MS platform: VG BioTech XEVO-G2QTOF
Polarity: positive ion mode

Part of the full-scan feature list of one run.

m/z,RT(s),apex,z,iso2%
161.968,36,1.7e2,-,-
113.963,36,3.5e2,-,-
143.959,37,3.2e2,-,-
117.935,37,2.2e2,-,-
111.020,37,1.3e2,-,-
158.002,37,4.4e2,-,-
156.965,37,1.3e2,-,-
159.965,38,2.3e2,-,-
145.926,38,1.3e2,-,-
184.981,40,1.9e2,-,-
163.935,40,1.4e2,-,-
143.956,40,2.4e2,-,-
107.951,40,1.8e2,-,-
117.937,41,1.9e2,-,-
161.968,41,1.5e2,-,-
153.126,41,1.3e2,-,-
97.967,41,2.4e2,-,-
130.004,41,1.5e2,-,-
68.981,44,7.8e2,-,-
219.983,44,7.4e2,-,-
243.997,44,6.1e2,-,-
82.537,44,5.9e2,-,-
146.165,44,5.3e2,-,-
355.932,44,4.3e2,-,-
66.018,44,3.9e2,-,-
287.966,44,1.7e2,-,-
612.890,45,8.4e2,-,-
243.000,45,7.7e2,-,-
298.940,45,6.6e2,-,-
87.993,45,6.6e2,-,-
88.990,45,6.4e2,-,-
185.959,45,6.0e2,-,-
337.968,45,4.2e2,-,-
315.953,45,3.1e2,-,-
140.961,45,2.9e2,-,-
644.871,45,1.9e2,-,-
95.043,45,1.3e2,-,-
173.130,52,6.0e2,-,-
102.055,53,7.1e2,-,-
134.044,53,6.9e2,-,-
309.058,53,5.5e2,-,-
81.033,53,2.3e2,-,-
109.028,53,5.9e2,-,-
258.111,53,4.3e2,-,-
307.043,55,6.0e2,-,-
157.047,55,2.7e2,-,-
175.058,55,2.0e2,-,-
160.098,56,8.3e2,-,-
490.175,56,6.7e2,-,-
115.038,56,6.2e2,-,-
285.116,56,5.3e2,-,-
99.044,56,4.3e2,-,-
189.043,56,3.8e2,-,-
156.101,56,3.4e2,-,-
448.171,56,3.3e2,-,-
105.055,56,2.8e2,-,-
87.042,56,2.6e2,-,-
225.016,56,2.6e2,-,-
476.160,56,2.4e2,-,-
106.049,56,1.8e2,-,-
103.039,56,1.4e2,-,-
282.121,56,1.3e2,-,-
150.078,57,7.8e2,-,-
163.060,57,7.3e2,-,-
186.076,57,7.1e2,-,-
442.154,57,6.9e2,-,-
100.039,57,6.4e2,-,-
396.150,57,5.8e2,-,-
523.180,57,5.5e2,-,-
166.085,57,5.0e2,-,-
441.100,57,4.5e2,-,-
295.102,57,4.2e2,-,-
175.107,57,4.1e2,-,-
69.034,57,4.0e2,-,-
101.059,57,3.9e2,-,-
220.084,57,3.6e2,-,-
133.048,57,3.5e2,-,-
111.043,57,3.3e2,-,-
172.096,57,3.0e2,-,-
183.084,57,2.9e2,-,-
129.054,57,2.3e2,-,-
420.190,57,2.1e2,-,-
176.093,57,2.0e2,-,-
192.087,57,2.0e2,-,-
152.066,57,1.8e2,-,-
217.085,57,1.7e2,-,-
82.028,58,7.9e2,-,-
241.073,58,6.5e2,-,-
367.096,58,5.3e2,-,-
226.071,58,4.5e2,-,-
174.076,58,4.5e2,-,-
806.182,58,4.3e2,-,-
277.032,58,3.7e2,-,-
72.081,58,3.0e2,-,-
382.173,58,2.7e2,-,-
465.217,58,2.5e2,-,-
202.071,58,2.4e2,-,-
158.118,58,2.2e2,-,-
355.109,58,2.2e2,-,-
218.098,58,2.0e2,-,-
307.082,59,6.6e2,-,-
232.155,59,5.1e2,-,-
130.122,59,4.3e2,-,-
517.003,59,3.7e2,-,-
726.158,59,2.9e2,-,-
188.089,59,2.4e2,-,-
197.051,59,2.1e2,-,-
104.105,59,2.0e2,-,-
300.049,59,1.9e2,-,-
265.013,59,1.3e2,-,-
241.155,60,7.7e2,-,-
160.108,60,4.0e2,-,-
302.059,60,3.4e2,-,-
203.564,60,3.2e2,-,-
365.085,60,3.2e2,-,-
396.039,60,3.1e2,-,-
598.992,60,2.9e2,-,-
561.039,60,2.2e2,-,-
171.027,60,1.7e2,-,-
278.129,60,1.5e2,-,-
361.056,61,4.4e2,-,-
361.045,63,3.5e2,-,-
110.008,63,3.2e2,-,-
97.029,63,2.1e2,-,-
495.003,63,2.0e2,-,-
174.886,63,1.3e2,-,-
275.993,64,3.9e2,-,-
353.075,64,2.4e2,-,-
172.978,64,2.1e2,-,-
179.980,64,1.8e2,-,-
131.035,64,1.5e2,-,-
128.951,64,3.4e2,-,-
405.005,64,2.6e2,-,-
130.967,64,1.7e2,-,-
256.079,64,1.7e2,-,-
104.108,64,1.3e2,-,-
495.015,64,2.4e2,-,-
109.029,64,2.0e2,-,-
101.023,64,2.0e2,-,-
241.069,64,1.8e2,-,-
175.022,64,1.4e2,-,-
224.934,64,1.3e2,-,-
124.036,65,2.0e2,-,-
230.991,65,1.5e2,-,-
157.012,65,4.5e2,-,-
361.050,66,3.3e2,-,-
85.030,66,2.2e2,-,-
367.109,66,2.0e2,-,-
186.042,66,1.9e2,-,-
113.964,66,1.7e2,-,-
261.031,66,1.4e2,-,-
189.039,66,5.1e2,-,-
256.124,66,1.8e2,-,-
263.053,66,1.7e2,-,-
150.077,66,5.7e2,-,-
172.099,66,1.2e2,-,-
172.059,67,3.6e2,-,-
210.923,67,2.2e2,-,-
138.050,67,1.8e2,-,-
246.098,67,3.6e2,-,-
220.114,67,1.6e2,-,-
128.034,67,1.5e2,-,-
129.023,67,1.4e2,-,-
189.043,67,4.2e2,-,-
302.065,67,2.0e2,-,-
206.106,67,2.0e2,-,-
202.949,67,1.8e2,-,-
175.026,67,1.5e2,-,-
259.963,67,1.3e2,-,-
263.011,67,4.5e2,-,-
261.037,67,2.3e2,-,-
405.014,67,2.2e2,-,-
300.048,68,2.1e2,-,-
146.046,68,1.9e2,-,-
229.151,68,1.6e2,-,-
307.047,68,1.5e2,-,-
102.053,68,1.3e2,-,-
143.033,68,3.1e2,-,-
115.039,68,2.7e2,-,-
261.041,68,2.3e2,-,-
174.038,68,2.0e2,-,-
130.052,68,2.8e2,-,-
130.969,68,2.8e2,-,-
361.061,68,2.5e2,-,-
238.092,68,1.3e2,-,-
157.012,68,4.0e2,-,-
241.074,68,2.1e2,-,-
256.077,68,1.5e2,-,-
335.069,69,4.9e2,-,-
307.098,69,1.7e2,-,-
174.886,69,1.5e2,-,-
215.144,69,1.4e2,-,-
337.088,69,2.5e2,-,-
152.057,69,1.3e2,-,-
143.125,69,4.6e2,-,-
156.966,69,1.5e2,-,-
308.132,69,1.4e2,-,-
133.051,69,1.4e2,-,-
189.039,70,4.1e2,-,-
193.917,70,1.8e2,-,-
